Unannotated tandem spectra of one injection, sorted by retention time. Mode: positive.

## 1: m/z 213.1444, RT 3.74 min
(96.083) 6 / (99.041) 4 / (131.928) 6 / (143.992) 4 / (177.976) 6 / (180.148) 4 / (188.030) 5 / (194.127) 5 / (213.145) 100

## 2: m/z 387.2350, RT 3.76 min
(149.128) 1 / (177.052) 1 / (229.143) 1 / (271.138) 1 / (313.208) 1 / (344.071) 1 / (369.288) 1 / (371.259) 1 / (385.208) 2 / (387.234) 100

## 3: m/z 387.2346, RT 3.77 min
(121.015) 1 / (129.068) 1 / (177.050) 1 / (187.000) 1 / (195.115) 1 / (209.083) 1 / (230.144) 1 / (234.168) 1 / (247.204) 1 / (293.212) 1 / (331.200) 1 / (341.666) 1 / (347.216) 1 / (349.252) 1 / (367.176) 1 / (367.243) 2 / (368.249) 1 / (370.105) 1 / (375.088) 1 / (384.277) 1 / (384.996) 1 / (387.235) 100

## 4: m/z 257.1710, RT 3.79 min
(85.063) 2 / (85.099) 1 / (99.080) 2 / (103.051) 2 / (113.058) 2 / (117.092) 2 / (130.998) 1 / (147.114) 2 / (159.067) 2 / (163.023) 2 / (175.136) 2 / (179.982) 1 / (189.124) 1 / (208.038) 2 / (211.078) 2 / (212.103) 2 / (221.112) 2 / (228.977) 1 / (241.184) 4 / (249.017) 2 / (255.154) 10 / (257.172) 100

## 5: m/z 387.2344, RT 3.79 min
(81.067) 3 / (125.024) 2 / (145.051) 2 / (150.891) 1 / (167.107) 3 / (167.143) 2 / (185.140) 3 / (201.163) 2 / (207.093) 2 / (218.009) 3 / (229.144) 2 / (263.137) 2 / (275.204) 2 / (280.067) 2 / (304.140) 2 / (336.110) 2 / (356.032) 2 / (367.247) 2 / (368.251) 2 / (377.084) 3 / (385.204) 3 / (387.234) 100

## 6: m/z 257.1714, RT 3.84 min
(119.987) 10 / (135.079) 7 / (163.073) 6 / (232.981) 7 / (239.157) 13 / (254.818) 4 / (255.157) 16 / (257.169) 100

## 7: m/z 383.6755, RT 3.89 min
(109.105) 3 / (137.107) 3 / (146.054) 2 / (149.101) 3 / (176.002) 3 / (186.035) 2 / (203.093) 2 / (212.089) 3 / (251.127) 2 / (263.118) 3 / (273.153) 3 / (275.200) 3 / (279.124) 4 / (320.073) 3 / (345.669) 3 / (354.685) 4 / (355.185) 3 / (368.670) 4 / (371.671) 4 / (374.667) 21 / (376.193) 3 / (383.676) 100

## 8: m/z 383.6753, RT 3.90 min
(98.060) 4 / (130.064) 6 / (221.080) 4 / (231.960) 4 / (255.888) 3 / (259.168) 4 / (284.124) 3 / (298.136) 4 / (306.127) 4 / (320.160) 3 / (321.657) 4 / (331.661) 4 / (349.104) 4 / (354.675) 7 / (360.697) 4 / (361.174) 7 / (361.692) 4 / (368.668) 7 / (369.168) 7 / (374.671) 16 / (375.172) 9 / (383.675) 100

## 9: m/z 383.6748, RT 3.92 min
(107.049) 6 / (176.967) 5 / (177.061) 6 / (205.087) 6 / (211.084) 5 / (213.146) 5 / (264.132) 6 / (268.092) 5 / (277.099) 5 / (278.102) 5 / (292.196) 6 / (308.135) 5 / (309.108) 5 / (313.130) 5 / (321.084) 5 / (330.664) 5 / (361.168) 5 / (374.671) 9 / (375.161) 5 / (376.185) 7 / (381.752) 5 / (383.677) 100

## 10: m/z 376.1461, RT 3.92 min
(130.051) 9 / (169.063) 6 / (170.058) 5 / (213.997) 6 / (218.070) 8 / (223.053) 4 / (229.055) 7 / (241.078) 9 / (260.100) 9 / (273.986) 7 / (294.075) 7 / (294.133) 7 / (303.115) 6 / (310.822) 6 / (317.086) 6 / (327.068) 6 / (328.056) 5 / (342.092) 9 / (347.101) 6 / (357.685) 11 / (362.093) 6 / (376.145) 100

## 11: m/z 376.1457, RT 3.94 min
(95.083) 8 / (127.037) 7 / (130.064) 37 / (144.047) 9 / (170.054) 6 / (181.009) 6 / (199.134) 7 / (223.147) 8 / (242.001) 8 / (251.068) 7 / (276.092) 10 / (282.910) 10 / (285.045) 7 / (285.176) 9 / (291.061) 8 / (312.118) 8 / (314.128) 11 / (324.117) 7 / (333.087) 7 / (368.134) 8 / (374.260) 8 / (376.147) 100

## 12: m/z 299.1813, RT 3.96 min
(119.989) 5 / (163.110) 5 / (175.108) 4 / (215.024) 8 / (251.064) 4 / (255.117) 4 / (267.196) 4 / (275.256) 6 / (277.700) 3 / (279.030) 4 / (286.042) 10 / (297.165) 2 / (299.183) 100

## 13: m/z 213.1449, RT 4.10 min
(85.063) 8 / (87.077) 7 / (102.971) 8 / (119.084) 8 / (131.927) 10 / (151.149) 22 / (198.156) 12 / (213.144) 100

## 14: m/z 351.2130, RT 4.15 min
(101.058) 11 / (116.083) 10 / (148.119) 10 / (155.134) 13 / (273.106) 17 / (286.908) 10 / (351.210) 100

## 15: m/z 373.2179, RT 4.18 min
(97.097) 3 / (174.987) 4 / (178.056) 4 / (219.055) 4 / (251.113) 4 / (255.214) 3 / (267.059) 4 / (269.075) 3 / (280.102) 5 / (293.850) 4 / (312.075) 3 / (321.047) 5 / (326.046) 4 / (331.117) 4 / (333.165) 6 / (347.240) 5 / (348.126) 4 / (357.783) 3 / (362.990) 5 / (366.125) 5 / (367.454) 5 / (373.220) 100

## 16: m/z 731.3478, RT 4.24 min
(85.065) 8 / (121.083) 10 / (167.065) 11 / (203.051) 10 / (301.215) 10 / (315.192) 9 / (318.121) 10 / (321.157) 10 / (325.118) 12 / (351.100) 8 / (387.215) 9 / (415.119) 9 / (420.138) 10 / (447.967) 11 / (454.098) 9 / (479.040) 9 / (488.179) 13 / (528.053) 11 / (634.284) 10 / (662.267) 8 / (670.086) 9 / (731.347) 100

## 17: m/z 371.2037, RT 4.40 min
(99.079) 6 / (137.016) 6 / (178.959) 7 / (181.085) 7 / (201.913) 5 / (286.065) 5 / (293.115) 9 / (297.044) 4 / (301.887) 7 / (312.187) 5 / (369.219) 29 / (371.202) 100

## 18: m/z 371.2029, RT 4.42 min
(131.031) 29 / (179.078) 19 / (251.172) 39 / (252.105) 32 / (257.113) 31 / (267.115) 22 / (273.101) 26 / (275.121) 24 / (286.088) 18 / (296.125) 39 / (299.119) 26 / (302.063) 35 / (314.077) 28 / (314.126) 28 / (325.120) 57 / (342.070) 19 / (355.079) 22 / (357.946) 47 / (360.086) 31 / (369.229) 25 / (371.202) 100

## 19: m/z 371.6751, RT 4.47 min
(160.024) 5 / (175.071) 5 / (182.029) 5 / (211.094) 5 / (231.110) 5 / (241.063) 6 / (255.121) 6 / (259.130) 4 / (276.137) 5 / (285.135) 6 / (314.163) 4 / (327.652) 4 / (336.166) 8 / (340.660) 9 / (343.078) 18 / (344.081) 5 / (348.673) 7 / (349.662) 9 / (358.101) 5 / (363.027) 4 / (363.683) 6 / (371.675) 100

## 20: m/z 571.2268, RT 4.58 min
(99.044) 7 / (105.067) 15 / (117.069) 10 / (147.058) 11 / (159.119) 49 / (160.117) 7 / (160.914) 8 / (177.052) 8 / (177.129) 8 / (178.132) 13 / (201.129) 18 / (259.109) 10 / (262.204) 7 / (286.943) 8 / (305.163) 9 / (323.175) 73 / (359.100) 8 / (408.169) 7 / (510.806) 8 / (545.177) 8 / (552.372) 8 / (571.232) 100

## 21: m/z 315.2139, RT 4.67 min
(81.067) 7 / (102.091) 7 / (145.048) 6 / (149.061) 3 / (163.034) 5 / (173.131) 5 / (177.053) 6 / (187.087) 8 / (201.007) 5 / (229.081) 7 / (238.871) 5 / (247.887) 6 / (250.945) 5 / (269.117) 7 / (311.124) 4 / (313.195) 30 / (315.217) 100

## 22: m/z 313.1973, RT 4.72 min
(81.069) 2 / (107.087) 2 / (117.090) 2 / (123.121) 2 / (143.092) 4 / (145.045) 2 / (149.060) 5 / (156.100) 2 / (172.074) 3 / (185.927) 2 / (191.094) 2 / (193.128) 2 / (225.005) 2 / (229.133) 2 / (256.151) 2 / (263.013) 2 / (279.210) 2 / (297.264) 2 / (300.063) 2 / (300.181) 2 / (311.188) 2 / (313.198) 100

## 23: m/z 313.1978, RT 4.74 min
(101.054) 4 / (111.117) 5 / (123.114) 14 / (149.059) 6 / (161.025) 5 / (181.084) 5 / (183.088) 6 / (190.125) 7 / (203.085) 5 / (210.129) 5 / (226.948) 5 / (252.091) 8 / (253.999) 5 / (254.054) 25 / (274.119) 6 / (282.048) 28 / (284.933) 6 / (293.023) 5 / (295.998) 6 / (300.063) 16 / (311.183) 7 / (313.198) 100

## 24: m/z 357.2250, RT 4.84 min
(125.061) 13 / (127.072) 10 / (191.150) 10 / (224.982) 7 / (236.970) 6 / (285.005) 7 / (330.070) 5 / (337.200) 7 / (344.090) 14 / (354.082) 10 / (354.978) 8 / (355.211) 12 / (357.225) 100

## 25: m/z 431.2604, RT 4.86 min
(95.044) 7 / (145.046) 4 / (153.014) 6 / (176.913) 4 / (261.182) 3 / (273.012) 10 / (305.021) 5 / (313.196) 4 / (314.218) 5 / (324.191) 3 / (332.208) 4 / (371.060) 7 / (373.126) 8 / (377.042) 7 / (386.082) 7 / (395.109) 4 / (401.181) 5 / (429.276) 5 / (431.262) 100

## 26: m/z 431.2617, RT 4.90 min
(143.080) 4 / (144.993) 4 / (149.128) 4 / (183.166) 2 / (293.176) 4 / (322.899) 3 / (332.215) 4 / (336.979) 3 / (337.090) 4 / (343.085) 3 / (349.219) 3 / (354.000) 4 / (373.109) 4 / (405.084) 3 / (407.102) 3 / (425.722) 3 / (429.280) 14 / (431.261) 100

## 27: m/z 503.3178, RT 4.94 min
(117.090) 6 / (118.092) 3 / (179.005) 4 / (233.191) 3 / (255.094) 7 / (262.079) 3 / (263.046) 5 / (276.110) 4 / (291.221) 4 / (314.185) 4 / (329.126) 4 / (345.100) 3 / (355.376) 5 / (372.002) 3 / (389.256) 3 / (405.315) 4 / (421.104) 3 / (483.352) 9 / (487.431) 5 / (501.305) 47 / (501.357) 5 / (503.318) 100

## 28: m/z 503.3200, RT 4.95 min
(117.092) 3 / (195.060) 1 / (202.085) 2 / (260.222) 1 / (292.206) 1 / (339.105) 1 / (363.086) 2 / (367.079) 2 / (381.110) 2 / (388.234) 2 / (392.930) 1 / (400.997) 2 / (402.256) 1 / (431.974) 2 / (450.131) 2 / (456.126) 2 / (473.545) 2 / (476.098) 2 / (478.263) 1 / (483.352) 2 / (501.304) 16 / (503.319) 100

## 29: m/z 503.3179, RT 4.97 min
(117.090) 1 / (158.089) 1 / (164.917) 1 / (175.134) 1 / (215.124) 2 / (241.178) 1 / (255.043) 1 / (359.979) 1 / (365.112) 1 / (375.920) 1 / (386.012) 1 / (389.254) 1 / (394.424) 1 / (417.115) 1 / (419.129) 1 / (431.975) 1 / (459.049) 1 / (462.048) 1 / (465.334) 1 / (500.377) 1 / (501.302) 10 / (503.320) 100

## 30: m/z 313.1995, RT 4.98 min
(87.079) 12 / (137.055) 8 / (143.093) 10 / (157.086) 12 / (217.941) 10 / (234.075) 12 / (250.227) 10 / (272.905) 7 / (298.898) 9 / (300.061) 14 / (311.258) 14 / (313.201) 100

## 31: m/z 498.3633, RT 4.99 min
(85.058) 12 / (101.091) 10 / (105.031) 18 / (117.089) 100 / (175.134) 36 / (176.137) 12 / (191.122) 12 / (193.081) 10 / (203.167) 14 / (220.987) 12 / (233.182) 16 / (241.176) 10 / (251.193) 10 / (255.113) 16 / (291.216) 30 / (380.084) 11 / (382.145) 11 / (406.202) 14 / (447.320) 11 / (463.327) 22 / (482.338) 10 / (496.325) 13

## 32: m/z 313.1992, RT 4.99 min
(97.060) 9 / (105.030) 12 / (115.956) 12 / (142.002) 12 / (143.110) 15 / (188.019) 16 / (212.009) 5 / (269.065) 15 / (275.207) 11 / (276.197) 14 / (295.214) 6 / (311.225) 14 / (313.200) 100

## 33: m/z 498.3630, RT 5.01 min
(87.082) 15 / (115.074) 74 / (117.089) 51 / (175.132) 53 / (221.144) 17 / (233.175) 34 / (291.218) 31 / (318.674) 13 / (345.705) 18 / (364.065) 13 / (367.701) 16 / (369.134) 13 / (389.932) 14 / (455.119) 17 / (460.173) 13 / (481.340) 13 / (483.317) 13 / (494.590) 15 / (495.302) 20 / (495.714) 13 / (496.214) 15 / (498.357) 100

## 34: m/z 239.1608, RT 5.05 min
(81.067) 18 / (95.084) 23 / (117.088) 9 / (122.104) 10 / (123.115) 11 / (128.015) 9 / (128.948) 15 / (131.973) 8 / (157.100) 8 / (160.040) 23 / (166.097) 8 / (177.957) 9 / (183.096) 100 / (184.118) 9 / (193.092) 11 / (202.105) 9 / (219.091) 11 / (221.066) 11 / (225.043) 14 / (236.035) 11 / (237.096) 8 / (239.162) 83

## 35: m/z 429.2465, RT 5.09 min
(101.058) 12 / (130.013) 9 / (209.071) 8 / (223.153) 11 / (243.114) 5 / (345.095) 8 / (427.184) 5 / (427.236) 11 / (427.263) 16 / (427.318) 8 / (429.246) 100

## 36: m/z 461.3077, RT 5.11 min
(177.066) 8 / (192.913) 4 / (208.072) 4 / (241.119) 2 / (261.112) 3 / (294.097) 4 / (303.236) 6 / (328.833) 2 / (346.232) 3 / (347.163) 3 / (379.956) 3 / (396.898) 3 / (398.000) 3 / (430.682) 3 / (459.285) 12 / (461.308) 100

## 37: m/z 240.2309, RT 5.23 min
(85.092) 9 / (183.121) 9 / (183.169) 5 / (219.014) 8 / (230.980) 12 / (240.231) 100

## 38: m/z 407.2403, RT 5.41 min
(119.045) 3 / (177.049) 4 / (196.068) 3 / (213.087) 2 / (234.187) 3 / (237.108) 2 / (262.985) 3 / (269.019) 2 / (276.185) 2 / (333.011) 3 / (346.916) 3 / (347.070) 3 / (358.159) 3 / (365.263) 2 / (369.242) 3 / (373.247) 3 / (376.684) 3 / (390.119) 3 / (396.243) 2 / (401.882) 3 / (405.151) 4 / (407.239) 100

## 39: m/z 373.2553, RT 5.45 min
(185.120) 8 / (205.057) 5 / (237.101) 8 / (239.067) 5 / (268.059) 9 / (275.190) 7 / (277.211) 7 / (314.076) 7 / (314.985) 10 / (331.215) 6 / (347.111) 5 / (353.156) 7 / (355.083) 4 / (359.068) 5 / (359.113) 4 / (371.095) 8 / (371.238) 42 / (373.256) 100

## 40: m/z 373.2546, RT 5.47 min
(105.026) 3 / (116.070) 4 / (122.106) 6 / (177.056) 6 / (202.040) 4 / (224.992) 6 / (231.093) 5 / (260.220) 5 / (287.001) 4 / (319.076) 4 / (328.022) 3 / (328.079) 4 / (333.184) 4 / (335.659) 4 / (340.096) 3 / (345.224) 5 / (349.220) 4 / (355.143) 3 / (357.208) 3 / (361.039) 5 / (371.241) 100 / (373.253) 49

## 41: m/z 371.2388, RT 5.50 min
(80.947) 2 / (103.104) 2 / (143.092) 4 / (146.048) 1 / (173.124) 2 / (199.062) 1 / (199.149) 2 / (215.150) 2 / (220.093) 2 / (225.046) 2 / (243.958) 2 / (263.055) 1 / (279.892) 2 / (286.033) 1 / (315.031) 2 / (317.143) 2 / (320.910) 2 / (326.258) 2 / (335.112) 2 / (361.196) 2 / (369.218) 8 / (371.240) 100

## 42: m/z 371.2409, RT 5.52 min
(144.102) 9 / (147.037) 7 / (150.890) 8 / (184.976) 5 / (198.958) 9 / (274.155) 10 / (298.868) 6 / (351.247) 4 / (369.230) 10 / (371.240) 100

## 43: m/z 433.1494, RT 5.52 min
(112.989) 10 / (128.107) 12 / (177.006) 12 / (211.021) 17 / (229.071) 15 / (261.077) 14 / (285.035) 14 / (287.046) 10 / (306.064) 15 / (322.979) 10 / (345.026) 15 / (357.071) 14 / (385.092) 20 / (387.065) 18 / (403.104) 48 / (404.097) 17 / (413.221) 14 / (417.102) 13 / (418.328) 13 / (421.929) 14 / (431.255) 11 / (433.155) 100

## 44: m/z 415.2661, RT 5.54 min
(107.081) 4 / (109.098) 4 / (157.096) 6 / (195.110) 3 / (232.981) 4 / (287.112) 5 / (291.098) 4 / (299.181) 3 / (373.102) 4 / (413.228) 8 / (413.255) 12 / (415.267) 100

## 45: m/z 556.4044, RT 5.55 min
(99.080) 27 / (115.075) 53 / (117.089) 84 / (175.132) 72 / (176.134) 31 / (177.031) 22 / (224.051) 32 / (231.162) 21 / (236.024) 38 / (239.152) 21 / (289.934) 27 / (302.012) 28 / (313.834) 27 / (344.036) 20 / (349.269) 21 / (444.983) 29 / (447.304) 20 / (464.257) 22 / (491.030) 26 / (522.379) 32 / (553.239) 20 / (556.406) 100

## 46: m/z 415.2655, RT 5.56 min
(152.981) 5 / (196.086) 6 / (202.072) 8 / (220.917) 8 / (294.191) 4 / (300.188) 5 / (315.034) 7 / (329.204) 4 / (337.145) 7 / (354.205) 7 / (369.193) 5 / (385.857) 5 / (392.986) 6 / (413.249) 5 / (415.268) 100

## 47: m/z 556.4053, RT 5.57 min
(87.045) 4 / (115.075) 6 / (117.089) 29 / (125.091) 8 / (173.120) 5 / (175.133) 39 / (233.175) 8 / (259.935) 5 / (286.277) 4 / (289.203) 5 / (354.235) 9 / (409.974) 5 / (499.541) 5 / (507.905) 6 / (520.173) 6 / (523.177) 6 / (537.929) 7 / (539.362) 9 / (539.406) 5 / (553.234) 10 / (554.328) 5 / (556.403) 100

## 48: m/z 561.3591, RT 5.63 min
(173.098) 10 / (207.049) 9 / (260.059) 6 / (277.760) 7 / (291.045) 8 / (294.022) 8 / (346.133) 8 / (355.035) 7 / (360.100) 8 / (365.092) 6 / (383.074) 7 / (398.765) 11 / (399.073) 6 / (439.087) 6 / (486.019) 6 / (491.081) 7 / (515.161) 7 / (516.278) 6 / (517.192) 9 / (559.338) 18 / (559.783) 6 / (561.362) 100

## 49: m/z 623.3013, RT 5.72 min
(153.071) 4 / (177.018) 3 / (228.939) 3 / (292.926) 3 / (320.127) 3 / (323.146) 100 / (323.828) 4 / (324.147) 28 / (365.002) 3 / (371.088) 3 / (371.986) 3 / (422.972) 3 / (453.844) 3 / (492.935) 3 / (510.864) 3 / (521.209) 3 / (524.007) 4 / (573.144) 8 / (574.160) 5 / (585.193) 5 / (621.420) 10 / (621.597) 3

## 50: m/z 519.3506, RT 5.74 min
(119.082) 4 / (187.037) 4 / (187.100) 4 / (214.151) 4 / (274.887) 2 / (302.946) 2 / (337.028) 3 / (351.003) 3 / (370.158) 2 / (371.074) 3 / (428.001) 2 / (465.257) 1 / (489.485) 6 / (496.989) 4 / (497.035) 2 / (498.490) 4 / (516.194) 2 / (517.270) 3 / (517.335) 13 / (517.376) 3 / (519.347) 100

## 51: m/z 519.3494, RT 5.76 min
(117.089) 2 / (131.104) 3 / (165.065) 2 / (176.143) 2 / (308.039) 2 / (317.020) 2 / (329.154) 2 / (352.167) 2 / (398.406) 2 / (417.843) 2 / (425.135) 2 / (442.479) 2 / (451.219) 2 / (459.244) 2 / (468.348) 2 / (475.771) 3 / (476.009) 3 / (483.435) 2 / (484.171) 3 / (508.683) 3 / (517.335) 15 / (519.349) 100

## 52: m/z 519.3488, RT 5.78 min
(177.053) 4 / (181.023) 6 / (222.118) 4 / (299.064) 3 / (300.067) 4 / (352.967) 4 / (372.377) 4 / (400.840) 3 / (404.970) 4 / (438.031) 3 / (451.464) 4 / (468.388) 3 / (476.451) 3 / (481.803) 4 / (494.165) 4 / (498.489) 8 / (501.258) 5 / (501.516) 3 / (509.995) 4 / (517.243) 4 / (517.336) 15 / (519.350) 100

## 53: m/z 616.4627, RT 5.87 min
(117.089) 48 / (131.082) 20 / (139.076) 30 / (152.956) 24 / (175.132) 70 / (187.112) 35 / (233.176) 81 / (234.173) 33 / (261.984) 30 / (305.988) 19 / (333.201) 23 / (373.021) 28 / (482.077) 35 / (546.360) 30 / (546.728) 27 / (591.135) 23 / (596.192) 29 / (599.434) 45 / (600.425) 22 / (611.136) 20 / (613.372) 20 / (616.455) 100

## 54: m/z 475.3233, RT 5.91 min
(100.002) 9 / (106.965) 8 / (140.070) 7 / (171.098) 10 / (177.050) 6 / (243.158) 7 / (271.084) 7 / (287.136) 8 / (301.071) 6 / (324.146) 12 / (325.059) 7 / (329.091) 7 / (334.835) 7 / (339.826) 8 / (387.049) 11 / (398.794) 10 / (411.474) 7 / (426.172) 8 / (429.171) 7 / (430.147) 11 / (460.953) 7 / (475.324) 100

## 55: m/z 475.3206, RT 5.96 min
(115.075) 9 / (161.118) 9 / (182.955) 12 / (201.050) 10 / (215.020) 9 / (220.096) 14 / (225.070) 7 / (229.140) 8 / (247.039) 8 / (259.122) 6 / (297.035) 8 / (305.931) 5 / (327.914) 6 / (371.278) 14 / (383.140) 7 / (392.197) 14 / (412.119) 10 / (433.190) 8 / (450.168) 7 / (455.156) 6 / (473.318) 12 / (475.324) 100

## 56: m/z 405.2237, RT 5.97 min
(117.093) 20 / (159.137) 8 / (175.140) 21 / (197.983) 9 / (201.138) 15 / (228.122) 8 / (233.173) 9 / (243.087) 8 / (290.037) 7 / (297.162) 8 / (317.075) 9 / (319.019) 11 / (324.846) 12 / (337.098) 10 / (347.081) 8 / (348.230) 7 / (369.240) 8 / (372.086) 7 / (374.241) 8 / (384.980) 7 / (385.120) 7 / (405.229) 100

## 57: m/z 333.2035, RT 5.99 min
(97.021) 8 / (117.090) 11 / (133.008) 8 / (150.062) 6 / (193.142) 8 / (214.007) 6 / (243.167) 8 / (244.131) 6 / (245.135) 7 / (245.950) 8 / (250.136) 6 / (255.091) 6 / (255.121) 8 / (265.119) 8 / (268.147) 7 / (272.165) 9 / (300.122) 8 / (323.139) 10 / (330.972) 8 / (331.173) 7 / (331.215) 11 / (333.202) 100

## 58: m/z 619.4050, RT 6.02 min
(114.952) 6 / (134.098) 5 / (176.141) 9 / (185.003) 8 / (194.968) 4 / (209.110) 8 / (268.023) 8 / (290.915) 4 / (311.129) 5 / (314.938) 5 / (322.012) 5 / (323.146) 8 / (337.108) 7 / (350.263) 5 / (453.832) 5 / (523.062) 8 / (545.878) 8 / (573.178) 4 / (595.676) 5 / (605.420) 6 / (617.386) 42 / (619.403) 100

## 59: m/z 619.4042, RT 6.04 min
(187.164) 4 / (246.917) 4 / (327.185) 4 / (329.960) 6 / (339.128) 6 / (405.680) 4 / (409.035) 7 / (424.415) 5 / (433.064) 4 / (478.048) 4 / (497.034) 4 / (507.167) 7 / (526.732) 4 / (535.174) 8 / (540.022) 4 / (558.136) 5 / (584.170) 7 / (599.433) 7 / (613.367) 6 / (617.215) 6 / (617.389) 16 / (619.407) 100

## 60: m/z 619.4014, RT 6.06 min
(118.005) 3 / (210.146) 2 / (243.938) 2 / (244.944) 2 / (247.934) 2 / (254.947) 2 / (303.186) 2 / (307.183) 2 / (347.849) 2 / (405.220) 2 / (476.028) 2 / (478.137) 3 / (499.977) 2 / (511.121) 2 / (529.122) 4 / (559.084) 2 / (561.318) 2 / (586.264) 3 / (587.193) 2 / (616.779) 2 / (617.388) 7 / (619.405) 100

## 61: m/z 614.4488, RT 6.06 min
(97.067) 42 / (99.082) 20 / (117.088) 40 / (118.109) 26 / (131.063) 25 / (135.101) 25 / (212.005) 22 / (225.040) 18 / (251.189) 26 / (270.089) 22 / (274.106) 18 / (285.088) 25 / (327.967) 18 / (427.023) 18 / (439.153) 26 / (488.118) 24 / (505.003) 27 / (509.123) 25 / (509.247) 18 / (511.037) 20 / (566.026) 33 / (614.456) 100

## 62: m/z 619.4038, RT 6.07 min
(116.077) 3 / (135.109) 3 / (233.171) 3 / (249.084) 2 / (259.207) 2 / (291.922) 3 / (306.130) 2 / (331.190) 2 / (336.806) 2 / (355.243) 2 / (391.101) 2 / (401.927) 2 / (428.112) 2 / (461.499) 2 / (503.323) 2 / (505.328) 1 / (509.027) 2 / (520.983) 2 / (539.972) 1 / (616.768) 3 / (617.390) 5 / (619.406) 100

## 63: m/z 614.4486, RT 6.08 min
(101.062) 36 / (115.064) 33 / (117.087) 49 / (153.018) 45 / (175.128) 40 / (197.119) 33 / (219.007) 64 / (223.057) 33 / (233.173) 55 / (239.048) 30 / (301.046) 45 / (322.182) 52 / (330.941) 57 / (341.071) 43 / (362.095) 31 / (365.090) 31 / (400.085) 30 / (420.004) 42 / (434.771) 34 / (441.120) 34 / (601.413) 33 / (614.451) 100

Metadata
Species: Citrus sinensis
Instrument: maXis 4G
Material: leaf
Strain: Valencia orange
Extract: ethanol
Study: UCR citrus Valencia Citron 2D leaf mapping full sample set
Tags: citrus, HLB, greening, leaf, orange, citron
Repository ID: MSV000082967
